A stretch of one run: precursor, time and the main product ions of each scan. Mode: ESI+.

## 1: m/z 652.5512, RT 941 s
297.341:0.96 311.297:1.00 342.407:0.09 476.862:0.10 569.636:0.05 570.498:0.11
571.311:0.10 583.964:0.47 584.765:0.26 606.781:0.12

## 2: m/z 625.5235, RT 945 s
264.214:0.03 327.145:0.23 328.185:0.24 463.313:0.33 464.318:1.00 608.452:0.05

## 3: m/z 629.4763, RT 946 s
327.295:0.03 349.142:0.15 463.303:0.22 485.284:1.00

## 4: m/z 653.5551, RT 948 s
297.365:0.18 310.287:0.15 327.355:0.13 371.039:0.09 509.271:1.00 516.863:0.23
584.743:0.69 585.455:0.10 606.617:0.24 636.599:0.09

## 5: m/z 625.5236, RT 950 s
327.172:0.27 328.205:0.28 463.255:0.29 464.306:1.00 608.480:0.05

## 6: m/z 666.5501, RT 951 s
283.265:0.07 309.291:0.05 311.246:1.00 356.678:0.04 531.040:0.04 597.425:0.06
598.322:0.08 598.980:0.05 609.246:0.14 610.329:0.29

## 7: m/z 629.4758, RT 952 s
327.118:0.04 349.175:0.15 463.260:0.23 485.275:1.00

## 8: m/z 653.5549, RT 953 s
297.321:0.31 311.344:0.53 327.259:0.30 355.370:0.36 509.311:0.13 516.594:0.36
584.763:1.00 585.942:0.28 595.587:0.20 636.132:0.13

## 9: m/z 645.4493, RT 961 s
306.146:0.15 370.280:0.40 508.701:0.56 518.986:0.25 557.410:0.16 560.598:0.16
576.618:1.00 577.180:0.21 627.269:0.36 628.240:0.22

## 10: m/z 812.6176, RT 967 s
184.161:1.00 208.227:0.03 528.312:0.04 675.685:0.05 743.666:0.13 744.872:0.14
769.344:0.11 794.520:0.13

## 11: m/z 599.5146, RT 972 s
269.250:0.23 313.307:1.00 424.799:0.19 462.927:0.16 463.906:0.12 472.717:0.41
530.827:0.74 535.817:0.12 543.141:0.09 553.618:0.10

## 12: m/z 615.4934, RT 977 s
303.265:0.18 313.233:0.20 335.309:0.07 337.305:0.17 358.093:0.06 359.146:1.00
361.293:0.08 546.723:0.12 581.934:0.06 598.327:0.08

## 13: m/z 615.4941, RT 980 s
303.229:0.19 313.211:0.18 335.248:0.10 337.347:0.17 358.239:0.11 359.189:1.00
361.199:0.12 478.767:0.05 546.849:0.06 598.298:0.07

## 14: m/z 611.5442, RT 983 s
281.076:0.06 282.094:0.07 313.311:0.09 314.244:0.06 338.279:0.05 354.982:0.61
355.969:1.00 371.020:0.05 576.482:0.12 593.658:0.07

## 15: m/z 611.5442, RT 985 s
268.095:0.05 280.986:0.06 282.095:0.05 313.303:0.09 314.323:0.06 354.976:0.65
355.997:1.00 576.510:0.16 593.652:0.07 594.531:0.06

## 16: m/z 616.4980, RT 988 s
303.186:0.23 304.132:0.20 313.326:0.15 314.154:0.10 335.306:0.14 359.221:0.90
360.195:1.00 547.791:0.16 548.825:0.33 599.029:0.09

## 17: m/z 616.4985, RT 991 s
302.819:0.14 303.337:0.23 313.265:0.12 314.315:0.10 337.378:0.17 338.296:0.16
359.196:0.99 360.252:1.00 361.367:0.16 548.751:0.22

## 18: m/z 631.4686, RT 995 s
327.246:0.12 349.230:0.26 465.303:0.43 487.315:1.00 562.743:0.12 563.687:0.05

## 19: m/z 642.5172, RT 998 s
303.326:0.14 304.282:0.16 338.293:0.21 339.317:0.15 359.177:0.66 360.282:1.00
361.175:0.22 362.314:0.29 573.938:0.23 574.846:0.13

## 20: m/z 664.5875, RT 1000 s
309.280:0.07 327.180:0.03 537.924:0.06 551.329:0.06 552.298:0.29 606.501:0.03
607.284:0.11 608.357:1.00 619.264:0.03

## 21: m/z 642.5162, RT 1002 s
303.296:0.33 337.341:0.12 338.236:0.20 340.387:0.18 359.198:1.00 360.284:0.66
361.384:0.37 362.236:0.25 505.890:0.13 573.845:0.15

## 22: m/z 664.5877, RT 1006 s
528.046:0.08 538.938:0.05 551.016:0.04 551.576:0.05 552.309:0.29 595.714:0.05
596.523:0.05 601.416:0.09 607.185:0.10 608.326:1.00

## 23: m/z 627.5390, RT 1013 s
327.143:0.11 328.215:0.14 465.347:0.28 466.318:1.00 610.247:0.10

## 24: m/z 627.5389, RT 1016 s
327.170:0.15 328.267:0.18 465.340:0.31 466.331:1.00 610.315:0.14

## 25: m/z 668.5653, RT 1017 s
283.315:0.39 311.277:1.00 312.292:0.88 313.350:0.23 327.271:0.04 357.404:0.04
492.828:0.06 531.916:0.21 599.633:0.04 621.770:0.03

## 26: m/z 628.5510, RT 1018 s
327.274:0.07 328.170:0.14 329.380:0.20 465.354:0.14 466.269:0.52 467.308:1.00
611.510:0.19

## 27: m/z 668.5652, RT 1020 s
283.284:0.44 311.296:1.00 312.198:0.99 313.389:0.47 383.784:0.08 531.927:0.20
532.806:0.17 563.323:0.06 599.666:0.17 600.752:0.23

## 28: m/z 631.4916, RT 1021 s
327.309:0.05 349.188:0.18 465.340:0.29 487.281:1.00

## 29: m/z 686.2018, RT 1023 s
266.949:0.04 340.955:0.29 341.974:0.14 343.026:0.28 354.936:0.14 356.102:0.09
357.097:0.12 428.997:0.45 429.978:0.40 430.935:1.00

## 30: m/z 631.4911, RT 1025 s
327.193:0.05 349.266:0.17 465.297:0.31 487.312:1.00

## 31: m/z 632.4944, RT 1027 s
327.186:0.03 328.266:0.03 349.226:0.10 350.135:0.10 465.305:0.10 466.342:0.32
487.328:0.33 488.301:1.00

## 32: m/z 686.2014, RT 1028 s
221.154:0.04 340.916:0.26 341.962:0.09 342.906:0.27 355.071:0.12 355.964:0.06
356.995:0.14 428.907:0.47 430.021:0.38 430.937:1.00

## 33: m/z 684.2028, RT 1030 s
266.907:0.04 340.947:0.31 354.973:0.21 428.920:1.00 444.930:0.03

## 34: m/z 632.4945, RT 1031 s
327.240:0.03 328.283:0.04 349.183:0.13 350.241:0.12 465.397:0.13 466.330:0.32
487.300:0.41 488.327:1.00

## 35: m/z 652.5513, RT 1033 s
263.169:0.07 327.219:0.05 355.202:0.65 463.276:0.85 491.287:1.00 583.873:0.04
635.458:0.14

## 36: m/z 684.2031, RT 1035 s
266.985:0.05 281.110:0.04 340.963:0.33 355.009:0.22 428.941:1.00

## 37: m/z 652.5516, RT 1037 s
263.292:0.05 327.235:0.04 355.225:0.76 463.298:0.90 491.336:1.00 583.826:0.05
617.486:0.04 635.409:0.10

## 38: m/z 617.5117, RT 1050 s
313.341:0.21 335.160:0.50 339.323:0.25 361.316:1.00 480.875:0.53 490.967:0.07
532.642:0.10 548.851:0.76 550.009:0.16 596.902:0.12

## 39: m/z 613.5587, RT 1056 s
222.131:0.07 283.967:0.07 355.028:0.19 356.109:0.51 357.025:0.65 358.130:1.00
544.887:0.15 545.740:0.07 578.498:0.06 595.757:0.14

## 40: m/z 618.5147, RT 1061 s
309.045:0.15 339.411:0.20 340.311:0.32 361.313:0.83 362.315:0.76 447.318:0.20
549.813:0.66 550.673:1.00 573.093:0.38 601.474:0.21

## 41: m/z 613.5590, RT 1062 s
266.963:0.10 355.101:0.31 355.975:0.71 357.040:1.00 358.003:0.99 476.809:0.15
544.757:0.19 578.488:0.22 579.773:0.13 596.250:0.23

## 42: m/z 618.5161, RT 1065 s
336.170:0.15 339.347:0.13 340.177:0.15 361.306:0.55 362.367:1.00 480.826:0.12
481.698:0.18 482.559:0.13 549.852:0.27 550.662:0.49

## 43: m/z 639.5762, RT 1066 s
311.349:0.34 339.363:0.22 340.294:0.35 502.841:0.85 557.103:0.29 570.709:0.39
571.925:0.18 604.461:1.00 621.500:0.19 622.402:0.83

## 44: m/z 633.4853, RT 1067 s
467.677:0.09 482.866:0.08 489.045:0.08 496.995:0.21 526.953:0.14 548.777:0.15
564.862:1.00 565.850:0.30 583.693:0.08 586.686:0.13

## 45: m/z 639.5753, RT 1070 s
283.202:0.15 284.328:0.13 339.264:0.74 340.324:0.35 502.439:0.16 570.641:0.34
571.774:0.11 604.537:1.00 621.540:0.18 622.433:0.83

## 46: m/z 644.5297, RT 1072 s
303.185:0.16 339.306:0.33 340.291:0.51 359.100:0.16 360.193:0.16 361.292:1.00
362.337:0.71 472.836:0.18 508.914:0.43 576.811:0.47

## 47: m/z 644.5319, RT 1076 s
305.330:0.16 306.050:0.15 339.243:0.35 340.274:0.55 359.283:0.36 361.369:0.39
362.296:1.00 507.585:0.19 508.494:0.13 576.789:0.45

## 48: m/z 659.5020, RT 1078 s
463.046:0.07 487.406:0.25 515.139:0.33 522.482:0.28 530.871:0.08 557.503:0.09
590.711:1.00 591.685:0.08 641.686:0.07 642.308:0.23

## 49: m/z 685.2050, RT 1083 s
340.950:0.29 341.918:0.31 355.060:0.23 356.040:0.22 358.856:0.05 428.975:0.56
429.914:1.00 548.782:0.04 616.800:0.07 667.254:0.07

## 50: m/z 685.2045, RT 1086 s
268.049:0.06 340.981:0.25 342.117:0.31 355.101:0.17 356.119:0.19 428.966:0.58
429.920:1.00 446.027:0.07 548.690:0.10 616.779:0.13

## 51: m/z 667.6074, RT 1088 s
310.229:0.13 311.314:1.00 312.281:0.59 327.396:0.43 383.212:0.47 505.501:0.18
530.632:0.26 531.191:0.23 598.757:1.00 599.778:0.46

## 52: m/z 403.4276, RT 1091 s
190.112:0.11 267.024:0.27 275.008:0.06 276.889:0.11 328.856:0.25 334.860:1.00
335.879:0.12 342.993:0.06 344.788:0.22 386.262:0.10

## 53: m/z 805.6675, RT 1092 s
367.051:0.10 442.182:0.06 525.364:0.06 601.857:0.09 668.736:0.37 669.662:0.28
728.273:0.23 736.501:1.00 737.909:0.32 758.818:0.06

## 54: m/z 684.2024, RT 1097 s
221.143:0.05 267.043:0.05 281.090:0.04 340.957:0.37 354.992:0.22 429.028:1.00
444.938:0.04 666.732:0.03

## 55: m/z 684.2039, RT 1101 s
267.027:0.08 341.062:0.36 355.068:0.25 428.951:1.00 444.927:0.03

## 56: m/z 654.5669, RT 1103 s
327.269:0.04 355.209:0.37 437.443:0.05 464.915:0.06 465.438:0.79 493.307:1.00
637.328:0.17

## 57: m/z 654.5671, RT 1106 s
355.224:0.42 383.244:0.04 437.366:0.06 465.336:1.00 493.339:0.93 517.869:0.04
637.500:0.19

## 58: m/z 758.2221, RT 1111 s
265.050:0.04 267.021:0.03 281.005:1.00 340.943:0.17 355.174:0.09 414.896:0.06
428.902:0.30 502.862:0.42 740.428:0.07 741.041:0.03

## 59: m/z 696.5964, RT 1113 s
283.320:0.10 311.324:1.00 468.273:0.03 559.641:0.14 560.860:0.08 577.230:0.07
627.635:0.21 628.677:0.17 650.773:0.07 679.122:0.07

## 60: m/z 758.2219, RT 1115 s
221.189:0.04 249.039:0.07 264.981:0.06 281.015:1.00 298.840:0.07 341.037:0.19
355.012:0.08 415.076:0.09 429.039:0.29 502.845:0.43

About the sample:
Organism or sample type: Mus musculus
Acquired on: LTQ-FT Thermo Scientific
Genotype: wild type
Method: TG positive mode LC-MS, LTQ ion trap
Material: hepatocyte lipid droplets
Treatment: fed normal chow diet
Study: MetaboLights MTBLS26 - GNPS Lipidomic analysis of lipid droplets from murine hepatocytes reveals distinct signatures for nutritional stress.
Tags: murine
MassIVE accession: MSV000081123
